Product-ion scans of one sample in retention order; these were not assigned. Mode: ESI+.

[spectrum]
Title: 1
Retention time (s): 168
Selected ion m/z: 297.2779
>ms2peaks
81.070|431
121.035|620
149.022|9999
150.026|9877
205.082|961
206.088|3601
261.267|434
265.240|1049
279.239|583
280.162|3755
297.280|7939

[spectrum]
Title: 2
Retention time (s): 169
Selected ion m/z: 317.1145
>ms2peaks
67.055|1807
71.088|620
121.102|809
175.146|1947
256.967|7373
263.249|5372
268.224|603
281.250|9999
282.250|3089
299.270|636
300.231|1275
300.264|1912

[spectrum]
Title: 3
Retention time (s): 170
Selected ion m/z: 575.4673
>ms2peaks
149.023|631
150.025|207
171.106|196
205.083|621
206.091|186
279.158|864
279.233|355
280.163|642
291.241|213
389.347|674
403.358|712
415.345|178
461.352|331
521.446|495
539.438|445
539.456|194
557.461|3872
575.468|9999

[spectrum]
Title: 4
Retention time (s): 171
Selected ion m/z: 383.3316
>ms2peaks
59.058|204
301.142|4775
365.353|1012
383.331|9999

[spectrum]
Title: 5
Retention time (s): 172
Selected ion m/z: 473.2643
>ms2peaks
59.062|1557
88.119|85
413.255|138
413.269|598
424.142|373
456.392|145
473.266|9999

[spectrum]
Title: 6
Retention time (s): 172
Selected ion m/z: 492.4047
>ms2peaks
102.127|8515
149.022|367
251.043|476
457.383|1124
475.288|818
475.356|655
475.382|1310
492.407|9999

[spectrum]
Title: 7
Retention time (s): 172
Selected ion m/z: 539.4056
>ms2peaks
107.047|1109
131.083|1257
141.072|1304
145.068|645
159.079|9999
175.014|2039
184.072|2385
185.078|729
231.080|2373
253.135|1164
261.105|665
287.146|1550
357.066|1902
483.189|2886
483.217|1206
504.407|822
521.370|2253
521.431|1879

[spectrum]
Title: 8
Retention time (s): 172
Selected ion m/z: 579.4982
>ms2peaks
301.141|9999
534.279|427
561.490|1761
561.523|438
579.494|3833

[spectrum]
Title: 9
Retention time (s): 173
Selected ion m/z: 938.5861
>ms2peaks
119.086|541
301.140|715
391.287|859
397.197|482
411.180|520
531.278|9999
548.306|450
553.267|801
659.293|829
660.298|1654
938.584|1587

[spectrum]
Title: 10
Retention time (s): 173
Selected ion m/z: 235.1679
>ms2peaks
57.072|155
57.076|428
179.107|3493
200.120|582
220.110|153
235.169|9999

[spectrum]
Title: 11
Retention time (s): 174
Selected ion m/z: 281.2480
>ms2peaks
121.032|685
122.031|529
149.021|6342
150.026|9999
151.027|9940
205.087|651
206.089|1168
207.090|1963
239.146|592
245.228|749
263.233|466

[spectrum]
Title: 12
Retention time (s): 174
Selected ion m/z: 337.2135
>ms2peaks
59.062|9999
279.090|445
337.216|6630

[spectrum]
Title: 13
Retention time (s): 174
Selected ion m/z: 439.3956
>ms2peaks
59.058|1583
149.024|359
383.146|3454
404.330|2367
404.351|1775
421.346|1208
439.391|9999

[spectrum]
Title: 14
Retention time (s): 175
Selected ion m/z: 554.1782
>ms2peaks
207.031|868
223.062|2300
266.997|1631
281.049|1780
297.085|583
355.070|6005
371.102|9999
519.141|624
537.149|984
554.175|3139

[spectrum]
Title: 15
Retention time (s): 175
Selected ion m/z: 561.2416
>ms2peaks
319.239|322
507.441|261
543.457|300
543.490|300
559.464|183
561.240|9999

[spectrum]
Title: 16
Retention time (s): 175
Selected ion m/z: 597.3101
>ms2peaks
59.061|710
137.058|229
281.246|180
281.260|87
317.270|101
403.356|265
404.340|95
404.363|1125
544.371|127
544.392|106
561.483|208
562.490|357
579.431|67
579.471|133
579.498|454
580.510|77
595.538|75
597.310|9999

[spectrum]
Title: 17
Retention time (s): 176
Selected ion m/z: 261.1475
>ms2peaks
98.975|9999
99.975|2856
140.004|5260
141.002|8483
159.032|8405
200.055|2095
226.188|4457
243.171|1155

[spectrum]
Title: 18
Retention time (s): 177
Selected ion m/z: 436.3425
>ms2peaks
113.128|262
149.022|3059
167.030|632
261.041|331
261.142|597
279.160|1199
335.226|300
391.286|5366
391.343|243
404.339|330
436.345|9999

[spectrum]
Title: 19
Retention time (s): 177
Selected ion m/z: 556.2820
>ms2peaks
207.031|603
223.063|1437
224.062|722
225.063|1189
266.998|882
268.998|1194
281.050|927
282.054|554
283.050|1360
355.074|1792
356.074|1345
357.070|5522
371.103|3342
372.102|2140
373.099|9999
539.145|759
539.167|638
539.256|1969

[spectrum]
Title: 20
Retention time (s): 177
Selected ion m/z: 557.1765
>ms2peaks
223.064|1935
225.059|1341
226.057|1072
269.003|1206
269.994|1208
282.049|1369
283.046|1108
284.053|1210
356.068|2844
357.071|3693
358.069|5156
371.100|1034
372.102|4987
373.097|5649
374.102|9999
522.140|1380
540.257|2342
557.179|7011

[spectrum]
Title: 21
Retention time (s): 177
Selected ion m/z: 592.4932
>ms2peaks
279.227|1766
305.252|448
317.241|406
389.348|975
403.363|1037
435.345|475
461.362|839
521.435|715
533.280|592
539.449|2469
557.462|8852
557.502|648
575.469|9999
592.496|4875

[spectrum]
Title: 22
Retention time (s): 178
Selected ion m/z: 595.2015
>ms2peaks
59.061|1850
119.084|115
123.080|155
279.236|351
317.120|980
319.189|125
403.355|141
405.387|529
535.380|243
542.444|82
559.488|870
560.476|1645
577.487|1316
578.490|590
595.208|9999

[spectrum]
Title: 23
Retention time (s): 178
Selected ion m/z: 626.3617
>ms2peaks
88.113|1170
433.376|561
573.451|861
591.474|1749
609.469|888
626.354|9999

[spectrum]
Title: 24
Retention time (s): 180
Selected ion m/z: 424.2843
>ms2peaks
96.987|333
237.149|3398
237.172|299
265.146|158
266.147|766
266.165|211
323.224|466
389.296|447
389.315|479
407.341|1111
422.264|1706
424.281|9999

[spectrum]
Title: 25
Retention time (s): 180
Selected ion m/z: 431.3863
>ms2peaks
95.089|334
97.065|506
131.084|343
149.125|209
163.146|219
173.129|732
175.148|510
181.157|231
191.146|237
193.153|179
198.185|181
226.182|386
227.186|516
228.192|776
244.193|1883
350.288|240
414.342|479
431.383|9999

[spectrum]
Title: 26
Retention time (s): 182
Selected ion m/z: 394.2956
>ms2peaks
113.139|1660
114.135|1667
149.017|2074
149.028|2143
150.026|9999
151.026|4248
152.029|2405
377.315|758
377.326|2273

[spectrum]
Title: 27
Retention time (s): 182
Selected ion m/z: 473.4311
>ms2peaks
59.062|700
88.112|8027
473.433|9999

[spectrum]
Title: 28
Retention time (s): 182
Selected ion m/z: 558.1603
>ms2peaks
209.026|1111
223.059|1721
226.064|1733
227.062|2026
269.001|2434
283.041|1616
285.047|1117
356.076|1208
357.066|5546
358.070|5473
359.068|6288
371.100|2385
372.108|1955
373.100|9999
374.100|6957
375.099|9569
541.146|4519
541.316|1192

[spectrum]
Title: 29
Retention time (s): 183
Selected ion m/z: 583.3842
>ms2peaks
59.061|439
149.093|186
151.083|312
191.105|421
205.115|218
219.174|338
301.142|1642
355.064|287
356.083|503
415.354|1799
415.373|724
530.419|175
547.380|802
565.457|302
581.617|276
583.386|9999

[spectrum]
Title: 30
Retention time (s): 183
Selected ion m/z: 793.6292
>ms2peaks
219.171|499
221.179|3073
244.190|992
250.177|2039
266.168|1500
362.297|1307
391.271|1679
391.292|551
406.285|626
408.308|9999
733.399|526
733.435|631
776.441|433
776.633|542
793.630|6114

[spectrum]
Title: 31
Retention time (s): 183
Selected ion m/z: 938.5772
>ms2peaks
221.176|896
250.177|612
266.172|405
301.144|482
391.291|1781
397.199|422
408.309|2428
531.275|9999
553.253|2732
659.289|561
878.327|412
938.582|6772

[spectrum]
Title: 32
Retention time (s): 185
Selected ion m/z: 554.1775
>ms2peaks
207.030|643
223.063|2185
266.998|1577
281.051|1352
297.083|576
355.072|5654
371.099|9999
537.155|1001
554.175|2844

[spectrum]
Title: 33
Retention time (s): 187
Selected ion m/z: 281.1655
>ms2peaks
149.022|5146
150.026|7309
151.027|9999
205.082|413
206.084|547
207.091|2314
245.238|408
281.163|3471

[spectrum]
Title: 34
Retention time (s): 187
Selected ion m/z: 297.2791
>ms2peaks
93.069|410
95.090|601
121.027|468
149.023|9979
150.026|9999
196.144|476
205.087|1709
206.087|2463
279.152|533
279.217|568
279.238|817
280.161|3654
280.193|534
297.277|4248

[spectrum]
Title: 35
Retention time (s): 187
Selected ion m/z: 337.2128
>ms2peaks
59.062|9999
279.103|549
337.213|6894

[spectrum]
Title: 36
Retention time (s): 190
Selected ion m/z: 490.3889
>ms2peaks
59.061|271
100.114|1695
111.037|464
183.104|477
299.259|1373
313.275|3454
389.254|1391
391.320|523
430.326|732
441.311|741
455.219|188
455.333|4650
455.370|565
473.323|192
473.366|2206
490.383|9999

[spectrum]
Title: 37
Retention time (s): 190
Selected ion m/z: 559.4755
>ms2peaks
59.060|144
135.119|151
293.251|111
305.246|113
333.265|296
374.104|251
376.096|189
383.267|254
523.433|148
524.473|371
541.448|528
541.469|151
542.396|151
559.468|9999

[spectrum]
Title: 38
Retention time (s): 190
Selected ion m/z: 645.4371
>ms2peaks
301.141|9999
367.282|1516

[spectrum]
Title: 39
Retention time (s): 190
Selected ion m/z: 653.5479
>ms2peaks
59.064|785
309.267|70
581.249|96
593.352|389
593.436|584
637.307|1210
653.550|9999

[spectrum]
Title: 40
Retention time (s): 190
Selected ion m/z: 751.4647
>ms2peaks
59.061|129
163.114|107
168.110|163
219.170|1482
280.099|421
367.278|322
407.317|2245
442.201|1185
467.245|363
548.236|491
604.313|103
617.464|313
689.504|881
691.392|1876
691.481|110
691.509|1041
691.543|662
751.466|9999

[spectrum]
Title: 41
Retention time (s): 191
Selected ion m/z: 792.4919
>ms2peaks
184.070|242
402.328|357
446.226|251
448.243|629
732.425|80
732.460|562
732.493|428
757.227|82
774.541|688
774.562|83
774.598|468
792.497|9999

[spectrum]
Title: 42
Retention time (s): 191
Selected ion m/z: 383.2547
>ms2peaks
301.143|1296
323.224|9999
324.231|469
341.237|487
365.310|920
383.257|9989

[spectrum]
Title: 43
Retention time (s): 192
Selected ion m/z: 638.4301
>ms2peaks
59.061|972
184.073|118
311.262|154
393.086|86
415.322|89
448.973|138
470.142|94
525.193|299
526.180|574
527.021|200
582.224|105
582.253|1462
603.064|160
603.357|214
620.449|163
621.310|434
621.469|163
638.433|9999

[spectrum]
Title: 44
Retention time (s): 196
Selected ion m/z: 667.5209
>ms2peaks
309.209|1642
323.227|5659
383.245|958
607.393|545
607.500|7065
667.517|9999

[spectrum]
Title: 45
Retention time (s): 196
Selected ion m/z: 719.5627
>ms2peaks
329.242|995
329.251|743
413.268|9999
659.289|2385

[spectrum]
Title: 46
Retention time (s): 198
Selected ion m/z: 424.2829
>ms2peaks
237.147|3237
266.155|497
310.141|426
323.227|9999
383.243|1297
383.260|406
407.313|402
407.334|488
424.285|6601

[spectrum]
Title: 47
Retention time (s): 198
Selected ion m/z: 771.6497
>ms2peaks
175.146|1041
181.156|793
184.076|1067
219.178|436
226.188|1330
228.186|446
228.195|965
244.188|1349
413.268|999
487.230|1488
711.395|1048
711.442|1311
711.488|9999
754.400|1889
771.641|5517

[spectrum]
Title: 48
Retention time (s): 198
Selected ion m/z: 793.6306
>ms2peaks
206.143|919
221.175|4547
244.197|1084
250.178|3038
362.312|1219
386.362|1049
391.273|845
391.289|4478
403.323|1072
408.310|9999
711.477|2277
730.446|1442
733.418|867
733.456|867
775.519|892
776.427|2975
776.593|1190
776.626|1487

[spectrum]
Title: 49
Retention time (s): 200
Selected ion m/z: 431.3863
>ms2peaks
59.064|505
88.112|164
97.102|173
135.111|102
165.093|1295
244.185|1095
244.199|822
349.167|164
350.311|656
378.343|767
396.361|873
396.392|349
431.387|9999

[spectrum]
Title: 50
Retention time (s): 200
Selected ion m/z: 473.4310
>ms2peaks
59.062|3801
84.089|260
88.112|4617
301.139|492
413.261|3641
413.279|1131
414.268|1153
414.286|865
420.393|290
455.333|1209
456.371|908
473.436|9999

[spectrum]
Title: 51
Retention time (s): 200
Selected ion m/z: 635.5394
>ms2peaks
59.062|1781
355.212|2545
618.444|784
635.540|9999

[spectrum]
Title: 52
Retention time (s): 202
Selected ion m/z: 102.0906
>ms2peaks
60.046|9129
60.083|4753
102.092|9999

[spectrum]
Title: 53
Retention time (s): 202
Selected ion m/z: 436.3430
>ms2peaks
149.021|3674
167.034|817
261.156|419
279.161|1423
293.184|301
377.120|711
390.047|347
391.286|6015
419.379|330
436.346|9999

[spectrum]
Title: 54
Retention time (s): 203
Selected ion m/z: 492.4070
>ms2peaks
102.127|9237
315.275|520
363.180|1277
369.016|563
411.096|495
411.319|396
432.237|406
457.344|2372
475.292|532
475.331|1064
492.408|9999

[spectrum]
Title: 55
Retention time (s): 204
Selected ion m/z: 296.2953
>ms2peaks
149.022|9999
205.085|1808
279.158|1972
296.294|1319

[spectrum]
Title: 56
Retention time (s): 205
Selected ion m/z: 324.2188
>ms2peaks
69.071|793
112.075|5290
123.114|1437
146.060|4379
149.021|9999
186.092|558
205.086|4099
223.147|407
242.243|424
264.268|3102
279.161|9640
294.280|1247
307.148|478
307.229|597

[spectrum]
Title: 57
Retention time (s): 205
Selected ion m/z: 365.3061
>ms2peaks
59.064|526
84.079|685
121.100|411
133.108|898
149.023|1216
161.134|711
207.137|537
221.150|2268
261.255|604
273.252|926
320.292|1671
323.219|839
324.211|840
333.282|9999
347.286|1218
347.334|870
365.301|8774

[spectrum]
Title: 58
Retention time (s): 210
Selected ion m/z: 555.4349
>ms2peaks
59.062|4358
223.063|2077
224.065|1405
266.999|1364
267.997|2107
281.047|2274
282.058|1577
298.081|1201
355.068|2882
356.071|5972
371.099|3082
372.102|9999
413.273|2332
435.320|2685
495.360|2167
514.317|1657
520.151|1190
538.430|1856

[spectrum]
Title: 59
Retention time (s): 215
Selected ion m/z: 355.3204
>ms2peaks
303.307|597
321.320|773
337.269|408
338.341|9999

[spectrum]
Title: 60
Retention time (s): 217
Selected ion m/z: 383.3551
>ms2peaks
81.071|528
109.100|3607
127.111|1038
301.140|9999
365.287|411
365.338|1583

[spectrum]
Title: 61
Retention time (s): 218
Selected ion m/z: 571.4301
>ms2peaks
59.063|185
89.060|242
133.084|287
221.138|195
281.252|169
309.187|154
385.369|129
413.266|1132
436.780|194
490.467|224
518.464|547
536.470|417
553.420|154
554.369|180
554.475|219
554.504|257
562.912|1763
571.432|9999

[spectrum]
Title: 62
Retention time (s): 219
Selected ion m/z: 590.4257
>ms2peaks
59.063|216
133.084|241
291.234|378
291.245|211
312.334|166
427.321|247
447.247|180
479.049|532
483.072|206
495.088|294
530.388|275
555.342|251
555.442|503
573.124|163
573.400|1787
573.447|664
573.500|409
590.429|9999

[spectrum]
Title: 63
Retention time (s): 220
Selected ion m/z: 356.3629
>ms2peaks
59.064|1872
161.089|793
239.152|622
249.186|705
253.137|426
298.318|925
303.302|467
339.186|658
339.328|9999
339.359|658

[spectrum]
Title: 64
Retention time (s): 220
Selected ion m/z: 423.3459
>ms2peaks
57.075|128
59.063|130
121.104|124
135.113|66
173.129|74
333.312|103
363.273|108
365.319|540
391.344|224
405.329|455
405.385|683
423.344|9999

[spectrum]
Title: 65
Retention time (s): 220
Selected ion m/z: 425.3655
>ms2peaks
59.062|769
88.113|1253
97.102|219
102.130|450
123.113|741
135.116|776
149.024|543
295.206|382
324.236|801
365.312|1275
375.326|431
379.361|867
389.353|1756
393.334|3940
407.258|898
407.348|1347
407.375|898
425.365|9999

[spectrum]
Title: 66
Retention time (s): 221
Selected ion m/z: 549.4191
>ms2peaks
89.059|301
133.087|548
177.119|185
252.216|239
266.999|284
280.231|339
317.106|495
356.077|229
377.139|450
406.248|233
489.253|1582
496.427|310
514.437|250
532.276|782
532.311|187
532.454|942
540.910|2209
549.418|9999

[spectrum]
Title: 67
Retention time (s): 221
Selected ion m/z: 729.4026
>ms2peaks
59.062|325
339.326|173
371.152|136
451.365|399
476.268|85
476.287|51
653.385|120
667.198|182
671.455|61
685.421|410
712.607|251
729.397|9999

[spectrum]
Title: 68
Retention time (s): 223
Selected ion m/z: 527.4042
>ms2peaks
59.061|795
89.062|238
133.085|727
177.117|268
221.137|862
416.042|206
518.892|2568
518.916|230
527.409|9999

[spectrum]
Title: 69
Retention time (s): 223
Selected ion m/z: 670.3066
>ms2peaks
541.160|632
597.219|2143
653.286|9999
670.312|2485

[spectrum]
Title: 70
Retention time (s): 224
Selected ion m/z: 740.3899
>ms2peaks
88.111|1015
133.084|60
184.071|106
350.341|963
381.302|426
413.264|656
414.266|497
557.409|124
680.267|546
722.387|70
740.390|9999

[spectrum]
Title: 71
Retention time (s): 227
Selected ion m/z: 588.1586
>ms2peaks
135.061|2121
326.968|4372
388.990|675
403.032|1618
415.036|3130
465.046|820
477.052|9999
481.077|1601
493.082|2837
553.130|1288
571.121|709
588.153|3911

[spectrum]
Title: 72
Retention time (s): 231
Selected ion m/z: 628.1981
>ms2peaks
207.031|605
223.063|2428
266.999|1814
281.051|1709
297.083|805
341.019|1647
355.071|8485
371.102|9999
429.088|1699
445.122|2978
593.159|857
611.172|638
628.198|7128

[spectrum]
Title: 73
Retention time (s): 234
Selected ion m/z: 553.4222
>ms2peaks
59.062|891
123.110|161
256.168|232
283.179|162
426.434|399
489.453|214
493.254|965
493.334|322
499.449|432
500.457|324
517.449|220
518.426|440
518.458|550
535.454|559
535.485|931
536.452|336
536.474|224
553.421|9999

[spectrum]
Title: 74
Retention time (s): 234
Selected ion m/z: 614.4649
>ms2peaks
133.064|231
177.090|2137
281.245|637
297.248|263
299.251|180
317.267|294
336.128|187
355.069|401
415.029|259
415.228|268
475.008|205
489.046|221
563.338|213
579.104|371
579.501|1009
597.456|194
597.511|775
614.464|9999

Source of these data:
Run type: pooled QC
Method: positive mode QTOF lipidomics
Project: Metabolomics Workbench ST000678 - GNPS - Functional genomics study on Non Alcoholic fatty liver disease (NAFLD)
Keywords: Metabolomics Workbench, ST000678, MS analysis
